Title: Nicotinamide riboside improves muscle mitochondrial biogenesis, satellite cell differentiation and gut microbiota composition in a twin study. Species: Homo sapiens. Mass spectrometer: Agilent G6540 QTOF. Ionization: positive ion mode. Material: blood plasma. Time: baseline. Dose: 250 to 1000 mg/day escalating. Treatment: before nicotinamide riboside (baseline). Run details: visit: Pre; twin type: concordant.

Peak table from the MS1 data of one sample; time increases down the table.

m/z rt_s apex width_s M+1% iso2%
288.226 142 3.9e2 6 - -
270.155 142 2.0e3 3 - -
521.273 142 7.5e2 6 - -
275.111 142 7.3e2 5 - -
679.509 142 5.4e2 56 - -
198.159 142 4.3e2 7 - -
496.421 143 2.2e3 100 - -
253.129 143 1.3e3 4 - -
289.292 143 5.3e2 9 - -
214.181 143 4.2e2 16 - -
227.175 144 1.2e3 23 - -
276.196 144 9.7e2 12 - -
156.112 144 8.4e2 2 - -
243.206 144 4.8e2 5 - -
385.349 144 4.6e2 9 - -
288.088 144 3.9e2 2 - -
333.299 144 9.0e2 26 - -
282.279 144 7.4e2 21 - -
410.343 144 4.3e2 7 - -
565.566 145 7.2e2 8 - -
226.159 145 1.3e3 31 - -
336.312 145 9.2e2 12 - -
119.089 145 6.1e2 7 - -
440.382 145 5.9e2 13 - -
150.127 145 5.2e2 15 - -
162.128 145 4.8e2 4 - -
300.203 145 4.6e2 15 - -
312.161 146 4.6e2 4 - -
708.494 146 4.0e2 8 - -
145.985 147 8.6e2 8 - -
109.076 147 7.5e2 5 - -
524.370 147 6.0e2 10 - -
326.112 147 5.9e2 4 - -
422.347 147 5.6e2 10 - -
195.147 147 5.5e2 18 - -
388.256 147 4.7e2 7 - -
243.135 147 1.1e3 4 - -
304.129 147 1.0e3 5 - -
469.393 147 1.0e3 5 - -
378.326 147 7.7e2 53 - -
523.286 147 5.9e2 4 - -
326.147 148 7.6e2 3 - -
377.145 148 6.1e2 5 - -
334.308 148 5.0e2 11 - -
174.125 148 3.9e2 11 - -
247.144 148 6.7e2 5 - -
272.235 148 6.4e2 13 - -
146.118 148 6.1e2 5 - -
171.149 148 5.2e2 9 - -
236.938 148 4.7e2 8 - -
340.353 148 4.3e2 6 - -
336.316 149 1.2e3 10 - -
242.223 149 6.3e2 20 - -
210.160 149 5.8e2 7 - -
347.315 149 5.0e2 12 - -
585.471 149 3.9e2 10 - -
237.233 150 7.7e2 8 - -
148.112 150 5.6e2 6 - -
513.418 150 8.2e2 26 - -
158.117 151 7.7e2 4 - -
223.217 151 4.4e2 7 - -
181.169 151 4.0e2 8 - -
396.361 151 3.9e2 4 - -
229.197 152 5.9e2 5 - -
257.224 152 4.7e2 8 - -
440.387 152 4.5e2 6 - -
111.055 152 4.0e2 7 - -
210.161 152 5.8e2 9 - -
408.332 152 4.7e2 9 - -
182.081 152 3.9e2 5 - -
243.288 153 9.7e2 7 - -
243.208 153 5.3e2 10 - -
196.145 153 4.0e2 4 - -
266.173 153 3.8e2 5 - -
325.201 153 3.8e2 12 - -
260.151 153 1.4e3 4 27 -
200.165 153 6.7e2 5 - -
312.159 153 4.5e2 4 - -
161.136 154 8.1e2 4 - -
299.140 154 4.3e2 2 - -
746.559 154 4.3e2 3 - -
283.175 154 4.2e2 13 - -
157.170 154 4.0e2 4 - -
315.088 154 4.0e2 7 - -
259.013 155 1.2e3 6 - -
382.379 155 1.0e3 5 - -
337.143 155 7.8e2 9 - -
251.184 155 5.8e2 16 - -
79.989 155 4.8e2 8 - -
406.330 155 4.5e2 9 - -
359.124 155 8.8e2 18 - -
114.127 155 5.5e2 4 - -
288.227 155 4.6e2 9 - -
524.377 155 4.1e2 3 - -
288.091 155 4.0e2 7 - -
64.016 156 1.9e3 12 - -
584.154 156 1.2e3 4 42 40
386.124 156 7.0e2 16 - -
298.045 156 4.0e2 4 - -
122.081 156 1.3e3 6 - -
302.197 156 1.2e3 6 - -
89.060 156 5.0e2 8 - -
300.041 156 4.5e2 3 - -
257.221 157 6.8e2 12 - -
156.113 157 4.6e2 12 - -
141.103 157 4.4e2 12 - -
285.218 157 4.3e2 4 - -
199.129 158 8.3e2 16 - -
247.146 158 6.0e2 6 - -
541.450 158 5.9e2 13 - -
708.499 158 4.6e2 7 - -
59.060 158 4.5e2 7 - -
142.097 158 4.5e2 32 - -
244.263 158 4.3e2 15 - -
290.104 158 4.0e2 15 - -
524.370 158 3.8e2 10 - -
193.142 158 4.7e2 31 - -
114.091 158 4.2e2 15 - -
806.570 158 4.0e2 15 - -
528.438 158 3.9e2 6 - -
143.118 159 1.1e3 12 - -
265.116 159 7.2e2 5 - -
313.101 159 3.9e2 3 - -
209.103 159 1.6e3 4 - -
497.424 159 8.9e2 27 - -
174.998 159 6.6e2 7 - -
157.169 159 5.8e2 6 - -
158.118 159 4.0e2 5 - -
174.125 159 3.9e2 12 - -
231.084 160 2.0e3 3 - -
308.295 160 1.4e3 40 31 -
169.097 160 4.6e2 7 - -
146.117 160 4.4e2 9 - -
484.388 160 4.3e2 4 - -
334.137 160 4.0e2 7 - -
336.316 161 8.1e2 10 - -
195.185 161 6.6e2 6 - -
214.180 161 4.7e2 9 - -
185.165 161 4.4e2 4 - -
122.053 161 9.7e2 13 - -
195.149 161 6.0e2 9 - -
170.127 161 5.2e2 7 - -
679.517 161 4.5e2 4 - -
280.236 162 3.9e2 6 - -
213.141 163 4.8e2 26 - -
436.186 163 4.6e2 7 - -
272.234 163 4.3e2 6 - -
114.055 164 9.4e2 5 - -
226.180 164 8.6e2 44 - -
272.231 164 5.1e2 9 - -
250.179 164 4.7e2 11 - -
484.408 164 4.0e2 7 - -
351.330 164 8.0e2 7 - -
408.332 164 4.7e2 11 - -
251.184 165 8.3e2 4 - -
289.293 165 6.1e2 6 - -
274.015 165 5.1e2 13 - -
158.965 165 4.4e2 10 - -
197.127 165 4.0e2 2 - -
158.934 165 3.9e2 3 - -
541.454 166 5.4e2 6 - -
688.522 166 5.1e2 7 - -
162.126 166 4.7e2 9 - -
150.128 166 4.3e2 6 - -
192.102 166 8.0e2 4 - -
168.123 166 7.0e2 24 - -
229.199 166 5.8e2 10 - -
585.477 166 5.0e2 9 - -
651.535 166 5.0e2 5 - -
234.098 166 4.4e2 9 - -
194.118 167 2.1e3 111 - -
422.346 167 5.2e2 11 - -
169.133 167 4.3e2 12 - -
490.207 167 1.0e3 7 - -
224.128 167 7.8e2 7 - -
300.202 167 6.8e2 3 - -
309.295 167 5.2e2 9 - -
364.196 168 8.3e2 3 - -
702.538 168 6.9e2 8 - -
145.075 168 5.6e2 8 - -
337.314 168 5.5e2 4 - -
136.050 168 5.1e2 16 - -
266.172 168 4.6e2 7 - -
172.096 168 4.4e2 10 - -
454.374 168 4.2e2 15 - -
123.055 168 4.1e2 4 - -
227.174 169 1.2e3 37 - -
243.287 169 8.7e2 16 - -
171.150 169 7.0e2 23 - -
512.187 169 6.0e2 4 - -
354.338 169 5.5e2 23 - -
158.118 169 2.3e3 5 - -
212.143 169 1.1e3 59 - -
428.337 169 8.7e2 17 - -
601.470 169 5.0e2 24 - -
629.497 169 4.7e2 5 - -
147.055 169 4.3e2 2 - -
352.325 169 3.9e2 4 - -
887.564 170 8.7e2 4 61 -
931.525 170 8.7e2 5 61 -
265.118 170 5.0e2 13 - -
145.098 170 3.9e2 6 - -
909.545 170 2.3e3 6 52 22
625.517 170 5.7e2 8 - -
325.203 170 5.6e2 13 - -
312.155 170 5.5e2 6 - -
160.109 171 1.3e3 4 - -
90.935 171 6.6e2 6 - -
133.078 171 3.8e2 7 - -
199.128 172 7.4e2 5 - -
192.138 172 1.6e3 101 - -
239.149 172 8.2e2 13 - -
237.231 172 5.8e2 15 - -
665.459 172 3.9e2 17 - -
105.954 173 1.8e3 58 - -
158.153 173 8.8e2 5 - -
396.356 173 5.9e2 12 - -
172.133 173 5.0e2 9 - -
195.185 173 4.8e2 6 - -
175.145 173 4.7e2 7 - -
115.086 173 4.6e2 5 - -
208.169 173 4.6e2 6 - -
528.435 173 3.8e2 4 - -
255.206 174 5.8e2 9 - -
234.222 174 5.5e2 25 - -
289.291 174 4.0e2 8 - -
180.101 174 8.0e2 7 - -
251.155 174 4.8e2 4 - -
222.111 174 4.0e2 17 - -
243.290 175 5.8e2 9 - -
112.039 175 5.7e2 6 - -
746.561 175 4.9e2 14 - -
214.181 175 4.8e2 7 - -
153.138 175 4.5e2 23 - -
166.086 175 6.8e2 6 - -
520.338 175 4.4e2 19 - -
202.181 175 3.9e2 4 - -
396.329 175 3.8e2 4 - -
288.290 176 1.7e3 109 - -
358.093 176 8.4e2 5 - -
428.384 176 5.8e2 18 - -
210.159 176 5.4e2 21 - -
364.141 176 4.0e2 13 - -
131.162 176 4.0e2 4 - -
440.378 177 4.9e2 7 - -
675.675 177 4.9e2 59 - -
599.502 177 1.3e3 5 - -
322.284 177 8.0e2 22 - -
385.347 177 4.4e2 6 - -
336.314 178 1.2e3 35 - -
276.196 178 1.1e3 32 - -
881.518 178 7.2e2 5 50 -
243.207 178 6.4e2 11 - -
243.132 178 5.5e2 7 - -
141.101 178 4.8e2 13 - -
114.055 178 8.7e2 9 - -
707.491 178 7.7e2 53 - -
628.500 178 6.7e2 21 - -
290.285 178 3.9e2 9 - -
312.155 179 6.3e2 9 - -
282.278 180 9.5e2 13 - -
672.526 180 5.6e2 28 - -
173.129 180 4.8e2 15 - -
158.963 180 6.4e2 13 - -
266.223 181 6.6e2 15 - -
199.179 181 5.7e2 6 - -
365.343 181 5.1e2 19 - -
391.342 182 5.8e2 27 - -
688.517 182 4.8e2 13 - -
158.068 183 9.2e2 23 - -
309.297 183 4.6e2 9 - -
484.393 183 4.1e2 7 - -
572.460 183 3.9e2 15 - -
391.284 183 6.7e2 16 - -
557.445 183 6.3e2 17 - -
187.058 183 5.7e2 4 - -
265.116 183 5.1e2 21 - -
105.043 183 4.4e2 21 - -
243.288 184 9.3e2 15 - -
139.050 184 6.8e2 4 - -
136.051 184 4.9e2 8 - -
603.535 185 7.0e2 7 - -
197.129 185 6.5e2 9 - -
301.119 185 6.2e2 4 - -
143.117 185 6.0e2 5 - -
195.185 185 5.8e2 13 - -
289.294 185 5.1e2 12 - -
601.518 185 4.4e2 8 - -
193.142 185 4.1e2 9 - -
129.102 185 9.8e2 6 - -
565.567 185 6.2e2 13 55 -
195.147 185 5.8e2 13 - -
257.223 185 5.4e2 13 - -
199.128 186 8.0e2 15 - -
410.345 186 5.5e2 9 - -
181.169 186 4.5e2 8 - -
141.101 186 4.3e2 12 - -
316.321 186 8.0e2 6 - -
319.282 186 5.2e2 18 - -
538.543 186 5.0e2 5 - -
710.208 186 4.8e2 21 - -
300.202 186 4.7e2 12 - -
150.113 187 5.5e2 6 - -
213.196 187 5.3e2 12 - -
294.253 187 4.7e2 6 - -
203.065 188 9.2e2 2 - -
272.233 188 7.8e2 6 - -
498.400 188 4.3e2 14 - -
173.076 188 4.0e2 6 - -
243.206 188 3.8e2 7 - -
86.908 188 1.3e3 5 - -
125.937 188 1.0e3 4 - -
333.300 188 8.2e2 25 - -
758.572 188 3.9e2 5 - -
122.097 189 1.1e3 3 - -
538.537 189 5.3e2 6 - -
180.048 189 4.2e2 6 - -
153.102 189 3.9e2 5 - -
125.090 189 3.9e2 10 - -
131.162 190 5.5e2 13 - -
223.217 190 4.2e2 6 - -
453.397 191 8.7e2 12 - -
615.488 191 7.5e2 15 - -
226.179 191 7.2e2 5 - -
440.384 191 5.0e2 12 - -
80.947 191 4.2e2 21 - -
181.132 191 6.1e2 8 - -
363.309 192 6.9e2 21 - -
347.317 192 5.7e2 12 - -
157.133 192 4.8e2 14 - -
290.284 192 4.5e2 9 - -
334.138 192 5.1e2 8 - -
386.125 192 4.1e2 6 - -
513.419 193 7.7e2 6 - -
222.113 193 4.2e2 13 - -
60.080 194 6.5e2 4 - -
309.297 194 5.5e2 9 - -
576.507 194 3.9e2 3 - -
316.322 194 5.7e2 4 - -
283.174 194 5.3e2 5 - -
213.194 194 4.9e2 10 - -
279.161 194 4.3e2 5 - -
230.186 195 6.0e2 6 - -
659.513 195 4.6e2 88 - -
484.408 195 4.1e2 10 - -
190.912 196 1.3e3 2 - -
422.301 196 9.9e2 4 - -
358.835 196 1.2e3 2 - -
280.818 196 8.0e2 2 - -
466.292 196 6.6e2 10 - -
262.252 196 5.2e2 6 - -
265.129 196 4.0e2 4 - -
183.005 197 1.1e3 4 - -
701.407 197 9.6e2 7 54 -
376.297 197 8.1e2 2 - -
694.678 197 6.9e2 3 - -
778.638 197 5.5e2 2 - -
603.522 197 4.3e2 7 - -
864.600 197 4.2e2 2 - -
628.689 198 2.0e3 7 - -
156.042 198 2.0e3 9 - -
1214.419 198 1.7e3 7 53 -
1134.455 198 1.2e3 7 - -
1089.477 198 9.2e2 6 - -
1550.267 198 8.3e2 6 - -
1173.440 198 6.9e2 5 - -
575.490 198 6.8e2 9 56 -
372.260 198 6.1e2 4 - -
1509.282 198 6.1e2 5 - -
630.685 198 5.1e2 7 - -
1384.845 198 4.3e2 4 199 -
1052.491 198 3.9e2 5 - -
1130.459 199 2.4e3 7 - -
1468.301 199 1.7e3 6 - -
1298.381 199 1.4e3 7 - -
1218.417 199 1.3e3 6 - -
966.535 199 1.0e3 7 - -
473.322 199 9.9e2 6 32 -
882.572 199 9.7e2 7 - -
1005.515 199 8.6e2 7 89 -
1426.317 199 7.8e2 5 - -
714.648 199 7.3e2 7 - -
920.553 199 5.1e2 3 - -
170.058 199 4.6e2 4 - -
1046.500 199 2.4e3 7 - -
712.652 199 2.2e3 7 - -
429.298 199 1.5e3 8 33 -
1386.336 199 1.1e3 6 - -
798.612 199 1.1e3 7 - -
1217.424 199 9.9e2 6 - -
1341.363 199 7.5e2 6 103 96
1383.341 199 6.7e2 6 - -
1593.259 199 3.9e2 3 - -
374.809 200 2.1e3 7 - -
489.317 200 1.4e3 7 - -
1466.302 200 1.1e3 7 64 -
376.806 200 1.0e3 5 - -
1510.276 200 8.5e2 5 79 -
416.284 200 7.8e2 5 - -
462.766 200 6.8e2 6 - -
